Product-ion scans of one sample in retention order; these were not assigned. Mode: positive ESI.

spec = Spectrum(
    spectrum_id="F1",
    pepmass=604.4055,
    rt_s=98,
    mz_array=[184.073,528.344,546.355],
    intensity_array=[11,5,100]
)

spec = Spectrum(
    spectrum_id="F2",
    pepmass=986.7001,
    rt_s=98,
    mz_array=[459.250,496.340,518.320,792.194,986.694],
    intensity_array=[9,5,100,10,37]
)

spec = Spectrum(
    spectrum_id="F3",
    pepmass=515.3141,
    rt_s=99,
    mz_array=[104.108,162.945,313.276,316.947,431.194,475.212,478.262,478.332,485.778,515.313],
    intensity_array=[11,4,5,3,3,4,3,13,3,100]
)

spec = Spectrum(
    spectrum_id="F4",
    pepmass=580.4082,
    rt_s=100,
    mz_array=[184.073,522.353],
    intensity_array=[55,100]
)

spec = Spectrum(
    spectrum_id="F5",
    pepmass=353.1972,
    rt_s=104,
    mz_array=[232.982,293.005,293.179,311.186],
    intensity_array=[10,10,100,8]
)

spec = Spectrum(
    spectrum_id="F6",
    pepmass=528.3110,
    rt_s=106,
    mz_array=[104.107,313.262,387.291,425.261,457.198,469.291,498.785,504.352,510.292,528.315],
    intensity_array=[5,2,16,2,3,14,2,4,6,100]
)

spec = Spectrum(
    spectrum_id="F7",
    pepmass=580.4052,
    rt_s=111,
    mz_array=[184.074,504.344,522.355,580.402],
    intensity_array=[12,6,100,14]
)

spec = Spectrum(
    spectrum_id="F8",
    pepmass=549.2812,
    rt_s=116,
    mz_array=[59.063,184.073,185.074,195.036,229.002,435.168,490.248,493.225,531.353,549.282],
    intensity_array=[13,3,1,1,1,2,1,1,1,100]
)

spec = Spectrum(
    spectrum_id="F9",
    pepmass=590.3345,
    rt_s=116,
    mz_array=[100.113,183.042,229.003,379.112,435.171,491.232,510.439,532.334,555.438,590.340],
    intensity_array=[6,7,25,6,100,24,5,8,5,74]
)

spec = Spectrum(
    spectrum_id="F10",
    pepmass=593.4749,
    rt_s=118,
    mz_array=[195.038,279.229,435.346,475.377,533.343,557.456,558.459,575.464,576.473,593.469],
    intensity_array=[10,9,9,10,50,50,46,82,11,100]
)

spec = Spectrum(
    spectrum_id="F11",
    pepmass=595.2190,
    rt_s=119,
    mz_array=[184.071,314.994,401.193,496.335,535.205,536.282,559.467,560.480,577.478,595.216],
    intensity_array=[11,8,93,12,100,7,18,7,37,22]
)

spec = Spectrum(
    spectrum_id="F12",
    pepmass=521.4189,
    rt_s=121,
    mz_array=[213.047,259.008,401.197,461.208,465.181,473.265,485.386,503.403,510.357,521.414],
    intensity_array=[13,23,100,19,55,13,12,49,12,55]
)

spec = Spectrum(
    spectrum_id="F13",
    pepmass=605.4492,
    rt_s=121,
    mz_array=[217.018,325.211,411.046,545.352,605.441],
    intensity_array=[45,100,41,6,47]
)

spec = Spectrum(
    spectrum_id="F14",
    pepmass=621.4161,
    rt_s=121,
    mz_array=[184.079,341.188,427.004,466.209,504.367,522.358,522.387,563.420,619.376,621.412],
    intensity_array=[2,11,5,3,3,18,4,10,3,100]
)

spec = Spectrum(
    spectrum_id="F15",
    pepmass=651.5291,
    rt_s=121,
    mz_array=[59.062,184.073,195.039,369.193,457.316,457.336,468.170,510.375,511.364,651.530],
    intensity_array=[12,7,2,4,2,3,3,2,3,100]
)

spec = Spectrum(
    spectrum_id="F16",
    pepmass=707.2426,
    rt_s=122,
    mz_array=[217.021,232.983,324.905,427.013,445.012,457.149,513.210,513.255,647.164,707.249],
    intensity_array=[11,4,15,54,13,66,39,4,3,100]
)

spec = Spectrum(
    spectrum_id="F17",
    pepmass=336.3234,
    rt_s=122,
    mz_array=[57.075,81.073,89.063,116.969,151.098,195.035,220.079,237.078,319.291,336.323],
    intensity_array=[9,9,8,9,19,37,14,15,95,100]
)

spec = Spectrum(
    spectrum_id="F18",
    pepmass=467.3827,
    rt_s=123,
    mz_array=[59.063,325.210,404.345,404.365,414.330,414.354,432.345,432.362,450.369,467.385],
    intensity_array=[36,5,8,16,5,5,4,12,17,100]
)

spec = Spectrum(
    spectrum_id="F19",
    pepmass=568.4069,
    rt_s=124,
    mz_array=[184.074,492.348,510.356,568.403],
    intensity_array=[18,7,100,12]
)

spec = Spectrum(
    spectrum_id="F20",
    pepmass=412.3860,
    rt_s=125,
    mz_array=[59.063,100.113,149.025,217.019,218.021,232.983,293.004,352.040,377.306,412.389],
    intensity_array=[64,47,9,91,100,56,47,35,6,90]
)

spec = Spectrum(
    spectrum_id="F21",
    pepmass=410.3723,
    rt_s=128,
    mz_array=[59.063,113.133,115.076,149.024,167.033,261.149,279.159,393.226,393.322,410.373],
    intensity_array=[37,3,3,53,5,5,3,19,4,100]
)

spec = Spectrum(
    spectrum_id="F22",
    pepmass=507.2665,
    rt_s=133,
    mz_array=[147.021,321.029,322.033,336.182,377.090,378.095,433.154,434.157,490.220],
    intensity_array=[9,24,23,7,45,75,18,77,100]
)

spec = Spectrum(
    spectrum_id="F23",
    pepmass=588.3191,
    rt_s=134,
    mz_array=[100.113,377.093,433.153,489.216,588.321],
    intensity_array=[18,5,36,2,100]
)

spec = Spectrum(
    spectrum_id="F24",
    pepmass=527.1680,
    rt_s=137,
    mz_array=[184.073,185.080,186.078,187.083,327.205,328.216,457.151,471.097,471.126,527.173],
    intensity_array=[22,10,11,3,4,3,15,3,4,100]
)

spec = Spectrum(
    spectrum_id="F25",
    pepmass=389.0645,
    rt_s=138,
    mz_array=[116.968,134.978,195.035,371.053,389.064],
    intensity_array=[29,5,100,24,9]
)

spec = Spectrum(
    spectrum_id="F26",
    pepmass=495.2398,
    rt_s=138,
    mz_array=[217.016,239.001,301.076,301.202,377.197,401.195,435.208,459.379,477.406,495.241],
    intensity_array=[40,100,16,8,5,8,7,11,16,56]
)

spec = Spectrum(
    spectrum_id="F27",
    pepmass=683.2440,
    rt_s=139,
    mz_array=[195.035,232.987,324.904,427.011,445.007,445.025,623.354,623.443,683.249],
    intensity_array=[12,5,9,78,4,7,3,5,100]
)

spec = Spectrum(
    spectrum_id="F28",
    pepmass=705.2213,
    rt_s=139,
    mz_array=[184.076,217.022,455.113,455.146,467.015,511.190,511.221,645.332,664.365,705.226],
    intensity_array=[10,50,10,10,5,76,41,19,19,100]
)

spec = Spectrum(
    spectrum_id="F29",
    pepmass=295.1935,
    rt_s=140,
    mz_array=[56.967,71.955,116.968,134.978,195.036,196.037,225.111,237.082,252.950,295.194],
    intensity_array=[1,1,7,1,13,3,1,9,1,100]
)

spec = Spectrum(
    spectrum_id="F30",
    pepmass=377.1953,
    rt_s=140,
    mz_array=[116.963,195.045,256.966,295.177,295.196,304.905,313.196,317.181,342.313,377.199],
    intensity_array=[4,4,29,5,21,6,5,27,6,100]
)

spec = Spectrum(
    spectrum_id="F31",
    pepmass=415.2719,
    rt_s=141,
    mz_array=[295.195,313.206,355.217],
    intensity_array=[100,17,17]
)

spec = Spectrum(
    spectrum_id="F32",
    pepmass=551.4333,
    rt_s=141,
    mz_array=[59.063,294.999,295.194,313.208,491.231,533.448,551.432],
    intensity_array=[5,5,100,16,11,5,92]
)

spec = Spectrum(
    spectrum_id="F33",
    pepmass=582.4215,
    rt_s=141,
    mz_array=[184.073,506.360,524.370,582.425],
    intensity_array=[15,6,100,11]
)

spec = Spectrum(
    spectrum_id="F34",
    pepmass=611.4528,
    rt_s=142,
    mz_array=[279.232,295.194,313.202,355.219,491.229,524.366,551.432,558.454,576.472,594.479],
    intensity_array=[8,100,16,12,6,7,84,12,32,23]
)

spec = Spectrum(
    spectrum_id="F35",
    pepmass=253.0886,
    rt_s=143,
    mz_array=[59.063,116.968,134.979,195.036,253.088],
    intensity_array=[38,67,6,100,11]
)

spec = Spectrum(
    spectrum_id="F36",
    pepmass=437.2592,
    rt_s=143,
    mz_array=[59.063,256.966,295.197,323.123,355.209,377.198,395.204,437.262],
    intensity_array=[12,11,25,4,6,100,9,12]
)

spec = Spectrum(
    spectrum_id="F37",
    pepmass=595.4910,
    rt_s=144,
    mz_array=[391.358,401.193,405.371,435.347,535.188,541.472,559.467,560.472,577.483,595.488],
    intensity_array=[23,98,13,20,25,10,59,37,100,60]
)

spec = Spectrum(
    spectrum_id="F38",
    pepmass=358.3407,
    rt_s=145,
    mz_array=[59.063,165.072,196.917,228.093,247.056,256.962,274.973,341.095,358.344],
    intensity_array=[58,11,8,4,11,24,8,100,31]
)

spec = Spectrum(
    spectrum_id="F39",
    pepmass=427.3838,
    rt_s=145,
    mz_array=[217.019,232.979,232.996,237.157,275.200,324.326,324.354,366.987,409.318,427.385],
    intensity_array=[8,7,7,6,7,100,11,8,6,40]
)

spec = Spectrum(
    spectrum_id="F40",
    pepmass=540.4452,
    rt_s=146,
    mz_array=[133.089,195.035,279.237,327.195,327.220,469.404,487.435,505.418,523.432,540.451],
    intensity_array=[10,5,10,23,6,9,15,32,40,100]
)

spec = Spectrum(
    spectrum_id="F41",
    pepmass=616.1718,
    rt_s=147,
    mz_array=[337.232,498.144,543.145,546.342,557.163,598.176,616.173],
    intensity_array=[1,1,1,1,14,1,100]
)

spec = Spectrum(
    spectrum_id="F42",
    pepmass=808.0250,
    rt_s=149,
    mz_array=[487.262,487.282,546.351,614.180,808.028],
    intensity_array=[8,20,100,16,22]
)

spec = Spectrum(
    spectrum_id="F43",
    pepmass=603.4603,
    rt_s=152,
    mz_array=[321.211,339.221,603.463],
    intensity_array=[100,13,67]
)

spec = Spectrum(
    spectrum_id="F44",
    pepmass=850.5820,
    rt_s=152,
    mz_array=[465.236,487.278,546.351,568.331,850.584],
    intensity_array=[16,15,58,5,100]
)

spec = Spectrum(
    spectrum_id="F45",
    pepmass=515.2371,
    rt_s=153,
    mz_array=[146.873,217.029,232.982,250.993,321.226,321.241,395.128,455.149,462.414,515.238],
    intensity_array=[3,3,29,8,2,2,7,5,2,100]
)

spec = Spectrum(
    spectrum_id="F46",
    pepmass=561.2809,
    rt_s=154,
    mz_array=[59.064,441.154,459.196,479.196,487.271,487.295,501.252,501.308,543.470,561.284],
    intensity_array=[12,5,2,3,3,3,3,4,2,100]
)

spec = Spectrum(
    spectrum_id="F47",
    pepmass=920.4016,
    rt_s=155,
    mz_array=[521.134,594.169,638.153,656.168,860.445,920.410],
    intensity_array=[4,10,79,18,3,100]
)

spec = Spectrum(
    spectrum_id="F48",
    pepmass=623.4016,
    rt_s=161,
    mz_array=[184.074,185.076,195.037,371.062,503.238,519.185,524.360,524.379,614.937,623.409],
    intensity_array=[23,7,7,15,43,24,6,10,7,100]
)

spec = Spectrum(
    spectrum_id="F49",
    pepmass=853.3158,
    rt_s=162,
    mz_array=[217.017,659.280,853.311],
    intensity_array=[28,61,100]
)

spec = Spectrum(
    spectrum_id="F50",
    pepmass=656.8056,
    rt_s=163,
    mz_array=[527.188,581.237,582.244,583.246,584.249,637.303,638.311,639.311,640.310,656.810],
    intensity_array=[9,27,12,40,8,60,8,100,29,12]
)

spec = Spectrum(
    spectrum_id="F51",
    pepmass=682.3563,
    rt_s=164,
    mz_array=[393.088,525.168,525.193,581.241,622.340,637.305,680.177,682.361],
    intensity_array=[1,1,1,11,1,20,2,100]
)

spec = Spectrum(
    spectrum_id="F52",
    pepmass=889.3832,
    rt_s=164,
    mz_array=[59.063,195.035,253.089,695.358,889.384],
    intensity_array=[7,28,100,28,25]
)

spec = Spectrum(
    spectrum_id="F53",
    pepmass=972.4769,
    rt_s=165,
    mz_array=[581.241,637.304,654.329,972.483],
    intensity_array=[18,100,24,14]
)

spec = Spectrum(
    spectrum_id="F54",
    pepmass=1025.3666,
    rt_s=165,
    mz_array=[195.036,371.056,389.062,637.299,637.327,831.353,1025.352],
    intensity_array=[71,85,100,9,6,5,20]
)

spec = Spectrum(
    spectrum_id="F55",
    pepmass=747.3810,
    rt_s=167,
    mz_array=[111.092,184.080,195.031,553.302,627.189,656.782,687.161,687.227,687.357,747.389],
    intensity_array=[73,6,4,4,3,12,6,6,6,100]
)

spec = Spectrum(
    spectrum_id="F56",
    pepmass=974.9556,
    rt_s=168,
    mz_array=[581.247,637.303,639.339,654.334,659.285,974.965],
    intensity_array=[19,100,4,13,84,50]
)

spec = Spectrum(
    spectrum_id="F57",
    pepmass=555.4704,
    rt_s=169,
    mz_array=[59.063,224.066,281.049,355.071,356.073,371.100,372.100,473.213,538.143,555.470],
    intensity_array=[20,9,9,7,19,14,43,11,7,100]
)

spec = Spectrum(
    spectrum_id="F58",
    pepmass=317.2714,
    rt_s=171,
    mz_array=[98.977,196.919,214.957,245.233,256.965,274.974,281.253,300.126,300.198,300.227],
    intensity_array=[11,23,6,4,100,10,8,4,6,5]
)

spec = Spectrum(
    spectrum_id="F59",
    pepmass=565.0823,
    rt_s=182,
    mz_array=[195.035,310.999,329.007,371.055,565.081],
    intensity_array=[26,6,13,100,11]
)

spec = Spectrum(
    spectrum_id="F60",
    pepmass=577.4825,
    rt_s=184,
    mz_array=[195.036,391.366,405.373,517.215,517.342,541.457,559.461,559.480,560.333,577.476],
    intensity_array=[23,26,9,11,13,16,14,72,9,100]
)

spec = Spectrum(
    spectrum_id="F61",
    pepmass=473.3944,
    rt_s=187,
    mz_array=[59.065,88.077,116.967,195.035,195.048,237.088,279.095],
    intensity_array=[5,100,25,42,7,29,84]
)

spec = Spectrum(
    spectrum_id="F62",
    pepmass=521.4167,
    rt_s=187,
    mz_array=[59.064,111.044,184.074,195.039,486.398,504.408,521.417],
    intensity_array=[13,14,5,9,15,30,100]
)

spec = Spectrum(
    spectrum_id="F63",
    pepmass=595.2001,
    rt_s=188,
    mz_array=[59.063,279.235,401.198,405.378,542.467,559.475,560.468,577.481,578.484,595.204],
    intensity_array=[19,8,9,9,9,16,100,8,57,20]
)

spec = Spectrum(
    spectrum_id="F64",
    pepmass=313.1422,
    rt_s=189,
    mz_array=[59.059,91.056,118.087,119.087,149.024,205.081,252.976,296.196,313.143],
    intensity_array=[9,67,4,20,100,41,6,7,13]
)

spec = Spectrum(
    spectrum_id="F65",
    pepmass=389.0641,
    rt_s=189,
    mz_array=[116.968,134.980,195.036,371.053,389.062],
    intensity_array=[32,4,100,24,7]
)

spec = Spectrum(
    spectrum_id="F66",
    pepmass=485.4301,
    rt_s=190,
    mz_array=[59.066,83.087,100.114,485.425],
    intensity_array=[3,5,51,100]
)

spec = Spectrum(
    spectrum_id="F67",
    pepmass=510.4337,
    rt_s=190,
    mz_array=[104.107,125.000,133.083,177.108,184.074,390.974,433.341,492.352,493.401,510.427],
    intensity_array=[20,5,8,6,97,14,10,32,49,100]
)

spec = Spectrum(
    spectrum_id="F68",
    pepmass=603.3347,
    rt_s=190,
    mz_array=[59.062,217.019,240.086,272.055,435.170,481.210,543.368,545.116,585.481,603.339],
    intensity_array=[47,34,31,58,76,29,46,100,24,57]
)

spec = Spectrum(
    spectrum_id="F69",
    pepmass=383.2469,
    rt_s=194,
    mz_array=[323.226,341.236],
    intensity_array=[100,14]
)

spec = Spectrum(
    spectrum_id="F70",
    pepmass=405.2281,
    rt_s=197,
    mz_array=[143.102,195.035,293.251,323.224,323.243,327.299,345.221,345.289,370.317,405.224],
    intensity_array=[3,6,3,23,4,5,24,4,9,100]
)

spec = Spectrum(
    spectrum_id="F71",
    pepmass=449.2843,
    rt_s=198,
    mz_array=[104.992,116.971,147.021,243.017,367.280,389.247,389.264,407.262,417.168,449.281],
    intensity_array=[15,4,4,4,100,9,25,8,6,31]
)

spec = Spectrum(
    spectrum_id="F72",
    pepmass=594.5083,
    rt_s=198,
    mz_array=[279.231,391.356,405.373,449.361,523.450,541.467,559.467,577.478,594.510],
    intensity_array=[6,5,11,5,5,12,100,46,7]
)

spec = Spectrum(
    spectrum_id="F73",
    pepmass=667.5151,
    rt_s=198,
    mz_array=[309.210,323.224,327.218,341.237,383.240,607.494,667.519],
    intensity_array=[19,46,4,6,4,28,100]
)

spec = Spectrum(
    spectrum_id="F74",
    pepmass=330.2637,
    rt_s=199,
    mz_array=[67.056,91.055,93.073,121.104,149.022,205.086,277.217,295.220,313.147,330.268],
    intensity_array=[7,76,5,8,100,30,11,18,44,8]
)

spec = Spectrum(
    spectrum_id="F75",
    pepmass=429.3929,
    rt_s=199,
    mz_array=[116.966,165.090,195.036,235.065,268.260,369.288,371.054,383.320,383.333,412.282],
    intensity_array=[21,12,57,14,17,13,100,41,20,12]
)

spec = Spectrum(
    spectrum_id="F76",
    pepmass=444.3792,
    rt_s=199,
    mz_array=[59.063,100.111,310.212,311.199,323.226,324.230,342.246,367.263,384.245,444.376],
    intensity_array=[84,4,15,5,11,47,9,8,9,100]
)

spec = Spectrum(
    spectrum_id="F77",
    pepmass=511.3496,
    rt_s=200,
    mz_array=[59.063,184.072,195.039,217.012,390.969,494.374,511.350],
    intensity_array=[29,3,2,7,8,11,100]
)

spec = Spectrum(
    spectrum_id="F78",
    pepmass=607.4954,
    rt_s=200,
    mz_array=[59.064,195.037,217.017,323.224,341.234,413.267,547.251,590.497,607.491],
    intensity_array=[4,4,7,100,16,8,7,10,83]
)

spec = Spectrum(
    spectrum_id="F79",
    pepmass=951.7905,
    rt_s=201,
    mz_array=[309.211,323.222,341.230,383.242,607.484,607.504,667.518,891.733,951.804],
    intensity_array=[4,8,4,6,5,13,100,13,22]
)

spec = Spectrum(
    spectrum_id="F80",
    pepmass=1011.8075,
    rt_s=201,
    mz_array=[309.206,441.985,667.516,667.544,727.276,727.450,727.542,951.736,1011.805],
    intensity_array=[11,5,100,34,6,26,18,11,64]
)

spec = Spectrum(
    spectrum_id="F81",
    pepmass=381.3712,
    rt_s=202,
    mz_array=[195.036,227.136,232.982,238.997,260.953,260.972,320.996,321.217,323.221,363.314],
    intensity_array=[59,61,37,87,42,62,72,36,73,100]
)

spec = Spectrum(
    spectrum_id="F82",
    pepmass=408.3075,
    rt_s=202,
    mz_array=[81.020,178.120,192.136,220.164,221.174,250.178,266.173,294.168,362.302,408.307],
    intensity_array=[15,9,9,13,96,100,32,10,26,54]
)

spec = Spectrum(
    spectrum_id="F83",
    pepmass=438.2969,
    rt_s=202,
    mz_array=[113.001,169.026,239.150,421.267,438.297],
    intensity_array=[14,75,4,100,17]
)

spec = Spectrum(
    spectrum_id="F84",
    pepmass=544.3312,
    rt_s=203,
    mz_array=[217.018,217.040,266.137,282.139,296.138,296.169,326.173,350.301,503.376,544.335],
    intensity_array=[92,5,9,7,9,4,13,37,6,100]
)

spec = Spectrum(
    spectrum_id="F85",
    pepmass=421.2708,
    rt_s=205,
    mz_array=[113.001,169.026,195.042,245.140,256.961,256.994,257.008,300.986,314.009,338.971],
    intensity_array=[23,100,12,13,30,13,22,10,10,10]
)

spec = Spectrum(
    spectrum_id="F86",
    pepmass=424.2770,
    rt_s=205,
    mz_array=[237.150,239.148,266.150,323.217,323.229,364.224,389.330,407.330,407.354,424.279],
    intensity_array=[37,42,10,11,58,15,18,26,20,100]
)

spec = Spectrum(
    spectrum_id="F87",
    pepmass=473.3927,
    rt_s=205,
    mz_array=[59.062,88.076,116.968,195.035,221.094,237.080,279.087,279.097,385.155,413.255],
    intensity_array=[7,30,35,100,9,17,10,34,9,19]
)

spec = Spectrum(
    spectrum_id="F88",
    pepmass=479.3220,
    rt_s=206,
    mz_array=[59.063,140.069,195.037,314.974,443.368,461.384,461.401,479.319],
    intensity_array=[71,14,11,9,36,8,24,100]
)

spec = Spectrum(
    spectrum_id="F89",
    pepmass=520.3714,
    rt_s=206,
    mz_array=[59.062,100.115,184.073,195.037,213.109,237.078,400.929,467.377,503.408],
    intensity_array=[17,76,95,16,33,9,33,60,100]
)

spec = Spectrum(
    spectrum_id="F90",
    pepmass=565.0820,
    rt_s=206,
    mz_array=[195.034,268.947,310.996,329.010,371.055],
    intensity_array=[26,7,6,13,100]
)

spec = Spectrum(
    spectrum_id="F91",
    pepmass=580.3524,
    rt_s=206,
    mz_array=[100.112,100.122,116.969,184.072,195.036,196.054,524.367,545.477,580.356],
    intensity_array=[19,5,17,8,100,7,7,9,46]
)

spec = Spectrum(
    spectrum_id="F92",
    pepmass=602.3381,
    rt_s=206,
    mz_array=[195.041,217.016,250.166,408.319,503.348],
    intensity_array=[27,100,15,59,87]
)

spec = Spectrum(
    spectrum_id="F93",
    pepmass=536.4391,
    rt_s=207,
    mz_array=[59.062,281.049,442.354,460.379,460.402,476.175,478.385,478.408,503.100,536.441],
    intensity_array=[9,23,10,28,8,8,90,28,8,100]
)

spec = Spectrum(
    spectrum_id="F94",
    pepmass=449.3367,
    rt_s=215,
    mz_array=[59.063,116.972,195.034,232.985,238.956,328.926,387.003,414.321,449.341],
    intensity_array=[87,6,11,5,7,4,7,3,100]
)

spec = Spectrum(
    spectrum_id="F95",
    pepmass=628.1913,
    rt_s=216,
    mz_array=[223.064,266.998,281.049,341.015,355.070,371.100,429.085,435.382,445.124,628.196],
    intensity_array=[24,24,19,18,94,100,15,36,27,53]
)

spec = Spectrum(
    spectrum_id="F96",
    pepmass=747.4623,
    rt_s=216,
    mz_array=[184.073,506.192,562.256,618.318,674.367,674.393,687.383,729.528,730.434,730.464],
    intensity_array=[14,71,46,100,33,12,12,12,23,13]
)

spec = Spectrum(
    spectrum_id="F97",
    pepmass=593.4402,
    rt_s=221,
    mz_array=[133.085,177.112,195.036,279.230,280.235,558.453,576.407,576.466,584.928,593.441],
    intensity_array=[6,4,12,8,4,8,4,9,17,100]
)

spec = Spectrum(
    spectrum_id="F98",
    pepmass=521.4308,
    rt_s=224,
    mz_array=[59.063,116.970,184.068,195.034,195.049,461.240,461.273,504.271,504.415,521.430],
    intensity_array=[26,11,9,35,6,8,13,10,12,100]
)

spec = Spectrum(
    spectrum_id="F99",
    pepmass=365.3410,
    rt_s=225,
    mz_array=[81.073,109.102,116.969,171.150,203.041,203.064,321.017,365.345],
    intensity_array=[18,100,33,21,12,17,22,39]
)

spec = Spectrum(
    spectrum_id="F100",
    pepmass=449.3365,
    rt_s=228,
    mz_array=[59.063,116.977,195.038,196.039,254.996,414.286,417.348,431.327,431.364,449.331],
    intensity_array=[100,8,13,7,8,16,8,11,8,67]
)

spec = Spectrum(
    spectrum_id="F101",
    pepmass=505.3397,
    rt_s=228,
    mz_array=[59.063,89.063,191.862,195.036,296.993,381.933,496.872,496.902,505.334],
    intensity_array=[41,5,5,18,9,10,15,9,100]
)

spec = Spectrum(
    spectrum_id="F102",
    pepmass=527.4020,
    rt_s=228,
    mz_array=[89.059,133.085,177.107,177.121,327.199,328.201,510.371,510.414,518.884,527.403],
    intensity_array=[9,15,16,12,11,23,7,9,26,100]
)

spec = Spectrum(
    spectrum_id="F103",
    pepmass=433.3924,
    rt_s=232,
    mz_array=[59.063,177.116,195.036,238.999,239.092,263.054,415.348,415.369,416.253,433.392],
    intensity_array=[100,32,73,56,37,52,33,41,49,50]
)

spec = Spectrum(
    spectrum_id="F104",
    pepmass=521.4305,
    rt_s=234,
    mz_array=[59.061,116.970,134.980,184.069,195.038,349.388,445.371,504.304,521.426],
    intensity_array=[39,15,10,23,100,44,12,70,89]
)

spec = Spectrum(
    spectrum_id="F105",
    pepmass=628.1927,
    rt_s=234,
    mz_array=[223.068,267.000,281.051,341.024,355.072,371.102,415.245,445.119,593.148,628.197],
    intensity_array=[24,19,21,15,77,100,9,40,7,42]
)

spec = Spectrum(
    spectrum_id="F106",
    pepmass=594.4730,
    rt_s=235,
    mz_array=[83.088,100.113,263.235,279.231,487.055,523.446,541.449,559.473,577.477,594.471],
    intensity_array=[2,18,2,20,2,3,5,25,12,100]
)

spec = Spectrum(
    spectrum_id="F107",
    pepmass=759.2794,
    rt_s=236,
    mz_array=[59.063,184.074,185.074,281.046,355.065,371.053,430.096,503.102,565.064,699.386],
    intensity_array=[24,64,20,13,11,100,11,12,36,16]
)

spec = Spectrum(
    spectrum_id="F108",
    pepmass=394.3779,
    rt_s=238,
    mz_array=[59.063,195.123,232.983,250.991,293.005,311.019,377.265,377.330,394.376],
    intensity_array=[100,17,15,7,24,7,32,17,47]
)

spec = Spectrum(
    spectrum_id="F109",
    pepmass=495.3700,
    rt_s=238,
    mz_array=[59.063,217.013,341.361,374.943,375.002,390.979,413.248,413.275,435.281,477.397],
    intensity_array=[66,26,37,29,27,65,46,100,74,33]
)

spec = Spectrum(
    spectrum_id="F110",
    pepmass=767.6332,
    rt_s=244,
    mz_array=[117.090,175.133,233.176,291.216,483.351,750.604,767.632],
    intensity_array=[6,9,7,4,100,25,47]
)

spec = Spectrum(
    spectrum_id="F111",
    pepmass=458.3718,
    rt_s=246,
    mz_array=[317.311,335.326,351.329,353.328,363.312,381.325,398.340,423.330,441.348,458.370],
    intensity_array=[11,29,14,44,12,10,16,23,100,90]
)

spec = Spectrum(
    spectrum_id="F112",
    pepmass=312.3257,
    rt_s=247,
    mz_array=[60.082,118.087,196.038,277.218,284.297,295.181,295.194,295.213,295.240,312.326],
    intensity_array=[1,21,2,1,2,1,1,2,1,100]
)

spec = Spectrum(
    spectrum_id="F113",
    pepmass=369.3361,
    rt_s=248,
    mz_array=[57.071,59.064,71.092,166.081,266.957,313.274,324.321,324.332,334.287,352.254],
    intensity_array=[30,13,17,18,17,18,30,100,31,26]
)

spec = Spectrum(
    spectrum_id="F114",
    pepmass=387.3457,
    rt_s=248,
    mz_array=[57.076,85.063,195.040,206.953,327.065,339.345,369.327,369.349,369.371,387.348],
    intensity_array=[34,20,24,25,31,32,100,17,50,67]
)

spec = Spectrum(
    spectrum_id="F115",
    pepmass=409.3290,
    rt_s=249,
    mz_array=[71.087,149.023,150.025,167.033,168.040,279.167,280.168,392.286,409.329],
    intensity_array=[7,100,43,12,5,5,5,65,54]
)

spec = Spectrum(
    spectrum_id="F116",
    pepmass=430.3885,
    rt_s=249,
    mz_array=[98.098,138.130,156.135,174.149,297.276,309.283,311.302,413.349,430.388],
    intensity_array=[1,1,4,12,17,1,2,1,100]
)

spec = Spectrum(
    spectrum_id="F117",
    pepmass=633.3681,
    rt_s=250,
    mz_array=[195.036,403.940,498.150,571.176,573.425,597.401,615.135,616.169,616.190,633.363],
    intensity_array=[100,12,39,25,14,22,19,47,84,67]
)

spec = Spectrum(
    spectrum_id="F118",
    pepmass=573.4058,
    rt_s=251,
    mz_array=[59.062,182.191,195.039,413.261,502.455,513.325,529.272,556.304,556.440,573.403],
    intensity_array=[7,4,13,3,2,5,3,7,3,100]
)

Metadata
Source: Homo sapiens
Time: baseline before first ECT
Material: blood plasma
Clinical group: treatment-resistant depression
Treatment: electroconvulsive therapy
Method: QTOF positive mode
Data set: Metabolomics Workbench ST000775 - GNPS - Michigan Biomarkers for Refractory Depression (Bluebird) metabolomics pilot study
